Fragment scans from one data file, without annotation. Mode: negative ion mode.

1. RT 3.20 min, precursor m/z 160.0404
<masses>116.051 160.040</masses>
<heights>100.0 18.9</heights>

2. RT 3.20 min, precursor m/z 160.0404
<masses>116.051 160.040</masses>
<heights>100.0 21.7</heights>

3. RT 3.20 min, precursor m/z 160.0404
<masses>116.051 160.040</masses>
<heights>100.0 7.0</heights>

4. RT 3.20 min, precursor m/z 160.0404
<masses>116.051 160.040</masses>
<heights>100.0 19.6</heights>

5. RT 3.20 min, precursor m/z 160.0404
<masses>116.051 160.040</masses>
<heights>100.0 18.6</heights>

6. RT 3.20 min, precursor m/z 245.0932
<masses>203.083 245.095</masses>
<heights>66.1 100.0</heights>

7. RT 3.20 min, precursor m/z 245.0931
<masses>203.083 245.095</masses>
<heights>68.7 100.0</heights>

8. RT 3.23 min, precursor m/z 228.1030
<masses>158.097 228.103</masses>
<heights>28.7 100.0</heights>

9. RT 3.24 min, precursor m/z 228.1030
<masses>158.097 228.103</masses>
<heights>32.8 100.0</heights>

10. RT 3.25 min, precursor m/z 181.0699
<masses>135.064 181.070</masses>
<heights>100.0 45.9</heights>

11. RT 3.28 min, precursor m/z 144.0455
<masses>144.046</masses>
<heights>100.0</heights>

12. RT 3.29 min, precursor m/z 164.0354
<masses>160.040 164.035</masses>
<heights>87.2 100.0</heights>

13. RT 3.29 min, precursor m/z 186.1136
<masses>125.097 186.113</masses>
<heights>78.3 100.0</heights>

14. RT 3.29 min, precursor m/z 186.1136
<masses>125.097 186.113</masses>
<heights>63.0 100.0</heights>

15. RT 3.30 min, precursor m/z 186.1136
<masses>125.097 186.114</masses>
<heights>63.4 100.0</heights>

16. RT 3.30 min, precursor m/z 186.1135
<masses>125.097 186.114</masses>
<heights>67.0 100.0</heights>

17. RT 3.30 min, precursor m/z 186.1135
<masses>125.097 186.114</masses>
<heights>82.9 100.0</heights>

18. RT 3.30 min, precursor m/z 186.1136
<masses>125.097 186.113</masses>
<heights>66.7 100.0</heights>

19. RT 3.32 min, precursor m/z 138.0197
<masses>108.022 138.019</masses>
<heights>32.9 100.0</heights>

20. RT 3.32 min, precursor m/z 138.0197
<masses>108.022 138.020</masses>
<heights>31.3 100.0</heights>

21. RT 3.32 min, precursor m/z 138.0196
<masses>108.022 138.020</masses>
<heights>68.5 100.0</heights>

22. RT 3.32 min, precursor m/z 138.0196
<masses>108.022 138.020</masses>
<heights>67.5 100.0</heights>

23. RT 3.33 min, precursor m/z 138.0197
<masses>108.022 138.020</masses>
<heights>33.3 100.0</heights>

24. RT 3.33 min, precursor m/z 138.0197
<masses>108.022 138.020</masses>
<heights>68.4 100.0</heights>

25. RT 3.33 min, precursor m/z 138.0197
<masses>108.022 138.020</masses>
<heights>68.2 100.0</heights>

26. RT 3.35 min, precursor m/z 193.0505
<masses>193.051</masses>
<heights>100.0</heights>

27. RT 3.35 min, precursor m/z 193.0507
<masses>178.027 193.051</masses>
<heights>27.0 100.0</heights>

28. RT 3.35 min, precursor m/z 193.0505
<masses>178.027 193.051</masses>
<heights>27.7 100.0</heights>

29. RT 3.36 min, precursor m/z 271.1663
<masses>271.166</masses>
<heights>100.0</heights>

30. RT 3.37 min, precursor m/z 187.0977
<masses>125.097 187.098</masses>
<heights>100.0 75.7</heights>

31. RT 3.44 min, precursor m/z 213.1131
<masses>169.124</masses>
<heights>100.0</heights>

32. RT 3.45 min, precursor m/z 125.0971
<masses>97.066 125.097</masses>
<heights>55.7 100.0</heights>

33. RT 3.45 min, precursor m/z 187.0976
<masses>125.097 187.098</masses>
<heights>100.0 79.0</heights>

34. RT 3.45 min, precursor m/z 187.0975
<masses>125.097 187.097</masses>
<heights>100.0 73.8</heights>

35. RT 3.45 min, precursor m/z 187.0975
<masses>125.097 187.098</masses>
<heights>100.0 80.2</heights>

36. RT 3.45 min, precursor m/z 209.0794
<masses>141.092 209.080</masses>
<heights>61.7 100.0</heights>

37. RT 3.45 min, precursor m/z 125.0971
<masses>97.066 125.097</masses>
<heights>92.1 100.0</heights>

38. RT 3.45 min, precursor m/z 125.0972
<masses>97.066 125.097</masses>
<heights>55.9 100.0</heights>

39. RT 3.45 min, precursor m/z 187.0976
<masses>125.097 187.098</masses>
<heights>100.0 72.3</heights>

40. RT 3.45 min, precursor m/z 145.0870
<masses>99.082 145.087</masses>
<heights>100.0 75.5</heights>

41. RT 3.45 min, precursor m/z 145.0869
<masses>99.082 145.087</masses>
<heights>100.0 70.2</heights>

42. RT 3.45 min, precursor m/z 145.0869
<masses>99.082 145.087</masses>
<heights>100.0 49.7</heights>

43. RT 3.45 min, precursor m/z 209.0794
<masses>141.092 209.080</masses>
<heights>62.0 100.0</heights>

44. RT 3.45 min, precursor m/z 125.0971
<masses>97.066 125.097</masses>
<heights>59.1 100.0</heights>

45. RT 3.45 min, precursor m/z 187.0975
<masses>125.097 187.098</masses>
<heights>100.0 58.1</heights>

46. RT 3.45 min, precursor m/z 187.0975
<masses>125.097 187.098</masses>
<heights>100.0 67.2</heights>

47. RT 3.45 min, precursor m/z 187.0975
<masses>125.097 187.097</masses>
<heights>100.0 92.4</heights>

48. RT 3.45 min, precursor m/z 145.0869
<masses>99.082 145.087</masses>
<heights>100.0 43.8</heights>

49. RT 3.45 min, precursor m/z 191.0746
<masses>79.957 191.074</masses>
<heights>100.0 22.8</heights>

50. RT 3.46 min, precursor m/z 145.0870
<masses>99.082 145.087</masses>
<heights>100.0 67.7</heights>

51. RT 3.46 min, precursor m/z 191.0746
<masses>79.957 191.075</masses>
<heights>100.0 22.8</heights>
